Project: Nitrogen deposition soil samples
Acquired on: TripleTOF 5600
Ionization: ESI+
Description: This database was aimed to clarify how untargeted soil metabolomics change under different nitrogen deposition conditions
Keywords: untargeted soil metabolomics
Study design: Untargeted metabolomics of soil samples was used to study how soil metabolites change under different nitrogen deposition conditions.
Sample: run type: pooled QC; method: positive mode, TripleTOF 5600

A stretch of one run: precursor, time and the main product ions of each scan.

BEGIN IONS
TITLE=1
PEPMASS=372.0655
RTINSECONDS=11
73.0517 69
74.0520 21
250.0145 71
250.9894 33
251.9811 78
266.0355 34
267.0178 100
268.0208 78
282.0709 30
327.0324 22
327.1065 27
340.0630 17
356.0932 68
356.1107 17
END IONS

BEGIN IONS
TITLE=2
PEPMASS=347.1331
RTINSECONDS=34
84.9612 41
108.9633 16
129.0178 31
138.9742 24
140.9172 25
147.0287 14
170.9292 21
173.0068 29
182.9618 51
198.9406 35
214.9184 36
216.9995 100
235.0139 21
296.9573 26
END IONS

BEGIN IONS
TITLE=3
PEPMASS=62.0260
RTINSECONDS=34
40.0202 9
40.9885 20
42.0344 13
42.0418 7
49.9888 100
50.9922 13
60.5152 3
END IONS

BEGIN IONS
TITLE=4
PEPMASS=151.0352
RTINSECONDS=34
66.0202 13
68.9828 100
86.9918 6
110.0077 22
114.9875 4
END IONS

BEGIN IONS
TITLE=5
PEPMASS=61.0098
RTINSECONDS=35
40.4960 100
43.0228 88
50.9888 33
54.4983 57
55.9587 17
56.9649 70
END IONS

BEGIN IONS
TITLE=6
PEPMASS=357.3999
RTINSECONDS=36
84.9603 17
124.9398 10
140.9153 46
158.9284 9
170.9261 32
186.9229 5
198.9405 19
214.9182 100
215.9203 5
232.9262 8
328.8960 7
344.8736 21
344.8929 7
END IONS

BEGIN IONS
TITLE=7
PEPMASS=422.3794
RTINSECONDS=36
84.9600 31
140.9157 39
170.9267 25
170.9429 6
198.9405 13
214.9170 100
344.8771 12
END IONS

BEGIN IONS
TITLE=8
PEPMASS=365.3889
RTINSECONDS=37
84.9603 19
96.9346 3
140.9170 60
158.9282 12
170.9234 15
170.9342 15
214.9152 100
215.9175 6
215.9267 3
232.9327 8
344.8668 6
344.8797 7
END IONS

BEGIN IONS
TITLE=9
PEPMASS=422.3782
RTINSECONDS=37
84.9598 13
140.9135 26
158.9221 3
170.9304 15
214.9175 100
328.8997 3
344.8715 23
344.8875 15
END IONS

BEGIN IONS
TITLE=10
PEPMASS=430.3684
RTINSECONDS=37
84.9610 8
140.9190 26
170.9272 25
214.9170 100
270.8695 9
344.8715 37
344.8940 12
384.8583 4
END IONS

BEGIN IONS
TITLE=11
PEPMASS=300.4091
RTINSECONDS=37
40.9746 3
84.9605 67
96.9283 21
98.9680 10
127.0067 8
140.9156 74
144.9100 9
154.9394 9
158.9204 9
170.9282 56
186.9259 13
198.9367 85
214.9197 100
END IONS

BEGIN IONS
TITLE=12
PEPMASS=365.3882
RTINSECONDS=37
84.9608 18
96.9265 5
140.9178 41
158.9231 5
170.9278 21
203.0502 20
214.9160 100
344.8660 8
344.8804 23
END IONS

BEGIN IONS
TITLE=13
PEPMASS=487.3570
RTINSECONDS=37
140.9153 8
170.9316 10
214.9167 100
282.9095 12
344.8762 55
442.8819 11
458.8447 11
474.8039 8
474.8286 15
END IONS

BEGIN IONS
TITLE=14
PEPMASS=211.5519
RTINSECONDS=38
56.9669 5
68.9643 11
69.0339 7
73.0284 6
82.9761 5
85.0271 11
94.9768 4
97.0281 12
98.9742 100
110.9742 10
124.9921 6
158.9936 11
170.9962 6
182.9929 6
END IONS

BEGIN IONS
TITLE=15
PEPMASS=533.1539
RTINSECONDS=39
158.9962 9
170.9963 7
182.0342 11
182.9941 6
191.0374 13
200.0427 6
219.0186 7
243.0184 9
261.0319 14
272.0652 15
281.0701 28
321.0563 7
362.0972 100
381.0724 15
END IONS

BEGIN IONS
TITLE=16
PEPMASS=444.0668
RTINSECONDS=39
98.9760 45
110.9761 9
140.9866 11
143.0016 10
158.9972 58
170.9971 24
182.9969 47
201.0080 31
243.0179 59
261.0288 70
282.0135 28
321.0504 20
381.0724 29
444.0658 100
END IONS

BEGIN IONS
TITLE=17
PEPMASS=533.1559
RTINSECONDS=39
158.9969 8
170.9962 6
182.0334 13
191.0396 18
200.0436 8
219.0189 8
243.0202 9
261.0293 12
272.0629 19
281.0694 44
321.0515 8
362.0949 100
381.0693 26
441.0902 9
END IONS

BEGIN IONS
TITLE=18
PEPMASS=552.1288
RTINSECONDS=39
158.9953 13
180.0004 36
185.9984 20
191.0375 16
201.0097 42
231.0227 17
240.0224 19
270.0357 26
281.0732 15
291.0381 67
321.0477 53
362.0925 14
381.0706 64
552.1236 100
END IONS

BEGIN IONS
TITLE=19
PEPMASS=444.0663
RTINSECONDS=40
98.9752 38
124.9911 6
140.9854 8
143.0015 10
158.9958 47
170.9953 21
182.9966 40
201.0063 26
243.0176 59
261.0278 59
282.0121 23
321.0481 13
381.0730 28
444.0642 100
END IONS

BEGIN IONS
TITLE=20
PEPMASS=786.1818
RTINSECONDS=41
243.0182 3
261.0276 6
282.0136 5
321.0486 4
381.0679 9
444.0651 100
723.1760 12
786.1885 28
END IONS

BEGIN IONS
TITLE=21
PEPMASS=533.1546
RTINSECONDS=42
127.0379 12
182.9980 14
191.0395 12
200.0439 15
219.0164 17
243.0198 16
261.0225 10
272.0703 19
281.0674 38
281.0786 13
362.0960 100
381.0671 13
381.0823 13
470.0968 20
END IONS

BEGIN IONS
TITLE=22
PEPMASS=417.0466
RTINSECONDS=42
98.9762 62
110.9748 13
140.9812 11
143.0003 7
143.0067 8
152.9862 7
158.9963 47
170.9960 20
182.9983 71
201.0082 37
243.0191 100
261.0274 77
321.0413 27
381.0701 84
END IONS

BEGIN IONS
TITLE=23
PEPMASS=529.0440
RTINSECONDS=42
98.9750 9
112.9995 7
159.0042 13
183.9520 18
203.0499 8
243.0061 4
243.9753 7
261.0192 8
264.0128 4
267.9742 6
285.9833 4
365.1042 100
444.0654 22
466.0476 34
END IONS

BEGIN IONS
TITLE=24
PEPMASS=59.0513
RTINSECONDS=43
41.0409 12
42.0107 7
43.0200 100
59.0517 7
END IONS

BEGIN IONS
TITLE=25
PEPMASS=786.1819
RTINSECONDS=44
261.0282 9
282.0115 5
321.0477 5
381.0706 12
441.0985 4
444.0651 100
723.1835 12
786.1790 32
END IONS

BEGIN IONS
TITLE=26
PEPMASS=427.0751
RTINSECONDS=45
85.0257 14
98.9739 54
110.9757 12
140.9879 49
143.0058 14
158.9970 25
170.9975 31
183.0010 66
201.0053 17
243.0208 100
261.0254 66
321.0511 21
381.0721 61
427.0775 32
END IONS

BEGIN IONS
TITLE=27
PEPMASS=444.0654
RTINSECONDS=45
98.9766 29
110.9751 7
140.9871 8
143.0018 8
158.9969 41
170.9944 10
182.9976 25
201.0056 19
243.0189 51
261.0269 60
282.0095 15
321.0499 13
381.0705 34
444.0627 100
END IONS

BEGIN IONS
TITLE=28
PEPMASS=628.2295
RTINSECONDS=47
106.0465 6
127.0383 7
145.0464 30
145.0564 8
163.0597 100
286.1136 80
325.1208 79
360.1490 48
365.1109 12
END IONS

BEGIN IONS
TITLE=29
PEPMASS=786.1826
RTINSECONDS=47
201.0085 3
243.0080 3
261.0270 6
365.1082 3
381.0635 11
441.0964 11
444.0646 100
723.1583 3
723.1860 5
723.2074 3
END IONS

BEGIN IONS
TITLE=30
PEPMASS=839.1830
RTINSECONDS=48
261.0326 13
365.1042 10
381.0712 35
417.0451 58
441.0930 27
444.0221 22
444.0634 90
723.1816 91
723.2135 24
759.1631 100
776.1043 36
786.1555 44
786.1865 62
786.2087 15
END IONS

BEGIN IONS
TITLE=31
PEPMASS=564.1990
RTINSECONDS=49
46.0668 6
46.0716 3
158.9031 25
168.0708 17
204.0950 6
218.9286 33
278.9501 22
501.0182 100
END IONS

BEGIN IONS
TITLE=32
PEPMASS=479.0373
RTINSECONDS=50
124.9944 4
158.9935 12
183.0005 2
196.9497 3
226.9443 3
238.9585 2
256.9625 3
261.0228 4
316.9868 37
479.0385 100
END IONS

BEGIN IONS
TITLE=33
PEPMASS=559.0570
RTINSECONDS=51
136.9234 4
201.0062 6
220.9440 4
243.0202 3
256.9544 4
276.9984 4
298.9752 15
316.9840 33
365.1045 17
479.0387 100
END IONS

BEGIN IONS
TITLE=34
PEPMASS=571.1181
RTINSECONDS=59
225.0058 13
257.0288 6
341.0476 3
495.1042 100
525.0876 12
525.1022 16
525.1145 20
525.1473 36
END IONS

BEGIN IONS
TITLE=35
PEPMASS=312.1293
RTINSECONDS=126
59.0541 18
67.0292 14
73.0314 25
84.9596 11
122.0340 30
163.0623 22
165.0585 7
166.0663 30
191.0547 16
208.0783 100
208.0929 29
234.0996 13
280.1068 50
312.1311 82
END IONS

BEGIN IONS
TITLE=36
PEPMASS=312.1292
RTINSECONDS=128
73.0298 31
122.0336 29
149.0516 15
163.0586 29
166.0752 45
178.0706 19
180.0897 16
191.0513 16
208.0826 100
222.1025 27
239.1413 15
267.1402 19
280.1089 90
312.1303 74
END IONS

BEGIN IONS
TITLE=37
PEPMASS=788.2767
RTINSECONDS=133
599.1634 11
707.2273 17
771.2055 24
771.2220 4
771.2543 100
END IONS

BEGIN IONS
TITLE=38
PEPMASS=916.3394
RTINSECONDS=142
177.0723 15
529.1949 4
916.3292 100
END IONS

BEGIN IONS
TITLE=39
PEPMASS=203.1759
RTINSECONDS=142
45.9273 6
46.0685 68
55.0576 4
56.9453 4
71.9534 10
77.0384 10
82.0135 12
84.9616 45
95.0865 17
101.9497 100
111.9831 9
112.0392 27
156.0001 5
171.0179 15
END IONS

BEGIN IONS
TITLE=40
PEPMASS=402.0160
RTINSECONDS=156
132.1022 100
154.9887 4
190.9724 7
321.0516 9
322.0610 15
402.0163 31
END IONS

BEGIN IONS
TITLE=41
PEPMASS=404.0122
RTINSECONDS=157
132.1021 100
133.1027 3
189.1234 10
192.9653 13
207.1404 6
261.0447 5
324.0606 11
386.1117 4
387.1727 8
404.0121 29
END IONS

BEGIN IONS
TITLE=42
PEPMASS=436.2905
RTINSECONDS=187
87.0437 55
233.0796 5
350.2445 14
350.2578 3
436.2852 100
END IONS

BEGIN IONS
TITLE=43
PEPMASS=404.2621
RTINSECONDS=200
99.0455 32
207.0283 13
404.2620 100
END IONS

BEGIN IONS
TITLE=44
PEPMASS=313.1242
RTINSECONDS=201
91.0522 46
149.0223 10
175.0489 6
179.0378 11
224.0983 13
283.0487 21
283.0642 14
313.1257 100
END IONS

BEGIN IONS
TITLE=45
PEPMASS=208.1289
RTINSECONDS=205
43.0246 3
46.0698 21
56.9659 33
77.0406 15
82.0144 20
84.9611 38
91.0536 17
95.0881 8
98.9802 13
125.9859 10
154.0654 16
191.9954 6
208.1256 100
END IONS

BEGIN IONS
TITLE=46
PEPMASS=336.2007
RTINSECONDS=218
46.0684 100
101.0636 5
110.9736 5
175.0806 7
205.1063 12
336.1998 23
END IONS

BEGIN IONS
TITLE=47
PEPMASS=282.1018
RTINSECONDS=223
73.0467 3
84.9594 14
109.9923 8
180.0697 14
216.0763 11
218.0883 17
236.0984 100
254.1074 8
END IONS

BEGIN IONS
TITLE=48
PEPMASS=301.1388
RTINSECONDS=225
65.0363 5
121.0282 11
127.0078 35
149.0231 12
301.1376 100
END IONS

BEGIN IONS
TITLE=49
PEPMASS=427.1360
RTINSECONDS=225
121.0826 24
211.0667 31
243.0218 100
END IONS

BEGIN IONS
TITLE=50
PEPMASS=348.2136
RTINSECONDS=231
46.0671 1
98.9851 11
139.1104 5
267.1403 13
331.0466 8
348.2154 100
END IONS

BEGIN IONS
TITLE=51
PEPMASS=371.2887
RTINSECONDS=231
73.0478 44
91.0563 6
93.0695 6
129.0527 8
147.0645 11
222.9306 7
250.9690 33
265.0193 8
266.9995 100
267.9984 6
281.0511 13
291.1960 6
308.2202 30
355.0697 51
END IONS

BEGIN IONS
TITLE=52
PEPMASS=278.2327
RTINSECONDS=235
45.0387 15
58.0678 3
72.0837 7
74.0623 9
88.0759 50
104.0732 6
132.1024 14
149.0245 15
166.1086 8
172.1697 8
186.1868 100
219.0512 9
230.2088 49
230.2164 10
END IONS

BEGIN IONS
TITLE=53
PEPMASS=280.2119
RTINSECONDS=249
46.0676 37
57.0709 7
65.0369 5
94.0387 6
101.0599 7
121.0309 12
122.0327 11
149.0225 95
150.0249 100
END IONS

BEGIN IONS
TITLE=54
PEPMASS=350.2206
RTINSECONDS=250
46.0681 100
72.0834 35
81.9530 17
107.0496 14
119.0844 5
133.0592 21
147.1077 11
183.0964 6
186.9040 19
208.1350 20
230.8888 42
248.8975 29
309.1001 24
332.2284 34
END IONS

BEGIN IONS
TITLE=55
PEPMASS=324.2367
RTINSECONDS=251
46.0672 100
79.0562 9
87.0457 7
95.0854 5
149.0216 76
149.0948 6
289.1803 17
324.2356 13
END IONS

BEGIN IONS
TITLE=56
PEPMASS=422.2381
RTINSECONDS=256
46.0685 65
69.0357 24
101.0588 4
155.0717 8
170.0187 6
187.1042 27
404.1224 18
422.2387 100
END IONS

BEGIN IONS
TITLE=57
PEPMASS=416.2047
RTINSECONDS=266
46.0685 46
73.0319 42
91.0564 47
123.0881 41
161.0585 63
203.0746 35
222.1217 74
225.0929 56
313.1395 66
321.1056 100
370.1151 48
381.2254 73
399.2043 99
416.2092 76
END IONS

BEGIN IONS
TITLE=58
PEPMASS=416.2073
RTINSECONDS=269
46.0679 15
72.0850 7
107.0482 6
121.0656 7
161.0601 19
203.0715 24
213.0867 9
251.1061 6
275.1160 10
325.1493 11
353.1416 15
381.1988 8
398.1442 16
416.2078 100
END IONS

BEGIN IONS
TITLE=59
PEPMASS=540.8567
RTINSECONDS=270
72.0834 46
86.0938 16
86.1024 26
113.0700 18
171.1091 22
213.1630 50
226.1593 51
245.1127 18
254.1515 27
353.2216 32
488.2570 100
497.3436 38
505.2320 25
532.3499 52
END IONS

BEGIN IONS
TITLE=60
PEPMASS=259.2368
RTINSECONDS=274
46.0683 74
67.0578 34
81.0684 30
83.0494 23
84.9589 47
91.0564 16
101.0596 8
119.0831 28
129.0491 29
159.0331 32
174.0559 100
END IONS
